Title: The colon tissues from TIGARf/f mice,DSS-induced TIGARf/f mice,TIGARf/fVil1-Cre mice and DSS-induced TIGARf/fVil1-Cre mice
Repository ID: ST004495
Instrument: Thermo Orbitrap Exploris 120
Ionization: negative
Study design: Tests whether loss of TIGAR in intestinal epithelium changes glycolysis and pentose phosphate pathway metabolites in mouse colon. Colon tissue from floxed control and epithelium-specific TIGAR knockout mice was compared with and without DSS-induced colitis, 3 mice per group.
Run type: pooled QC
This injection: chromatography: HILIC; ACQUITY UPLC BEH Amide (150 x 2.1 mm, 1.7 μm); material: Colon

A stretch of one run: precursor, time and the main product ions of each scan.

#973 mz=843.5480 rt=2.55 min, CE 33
61.988:100
769.556:36
202.079:31
279.233:23
305.248:23
59.014:19
203.087:16
306.252:16
280.237:14
281.248:13
255.233:13
78.959:9
256.237:7
282.250:7
168.043:4

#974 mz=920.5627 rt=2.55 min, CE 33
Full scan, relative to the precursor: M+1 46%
141.017:100
59.014:79
202.079:69
203.086:33

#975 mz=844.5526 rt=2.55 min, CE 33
61.988:100
202.079:66
770.564:40
281.249:37
203.086:30
279.234:19
59.014:16
305.248:12
78.959:9
306.252:9
303.234:7
280.237:7
255.234:6
307.260:4
282.252:4
769.548:4

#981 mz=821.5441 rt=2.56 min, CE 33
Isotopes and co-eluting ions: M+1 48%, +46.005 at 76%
202.079:100
203.086:57
821.542:37
303.233:13
764.519:8
201.070:7
61.988:6
253.218:6
54.007:4

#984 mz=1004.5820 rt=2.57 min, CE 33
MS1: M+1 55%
202.079:100
141.017:85
59.014:78
203.087:53
223.020:28
61.988:12

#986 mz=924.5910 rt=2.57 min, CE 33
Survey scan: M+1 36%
202.079:100
61.988:97
59.014:69
141.017:68
143.991:59
203.086:56
142.021:9
119.948:7
201.071:6
119.976:5

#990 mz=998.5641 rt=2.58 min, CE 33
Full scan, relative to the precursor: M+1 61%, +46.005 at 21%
217.003:100
202.079:97
203.087:57
59.014:46
174.993:17
61.988:12
216.926:9

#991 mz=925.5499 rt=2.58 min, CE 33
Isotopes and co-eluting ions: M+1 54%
61.988:100
202.079:99
141.017:80
143.991:68
59.014:58
203.087:52
119.948:7
142.020:6
202.055:5

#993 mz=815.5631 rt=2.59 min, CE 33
202.079:100
203.087:52
61.988:45
741.525:45
279.233:20
277.218:16
280.237:14
59.014:14
253.217:14
278.222:11
255.233:11
78.959:9
765.520:6

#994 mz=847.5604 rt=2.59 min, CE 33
202.079:100
203.087:45
61.988:34
847.564:21
790.544:6
303.232:5

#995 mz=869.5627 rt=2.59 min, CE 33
202.079:100
61.988:94
203.087:54
795.573:24
59.014:18
305.249:17
303.235:13
306.253:12
78.959:11
304.235:9
281.249:8
282.252:7
283.265:6
168.043:5
279.231:4

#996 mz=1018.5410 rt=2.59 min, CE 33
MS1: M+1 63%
202.079:100
203.086:53
59.014:35
235.974:18
234.975:15
236.972:12
61.988:9
141.017:6
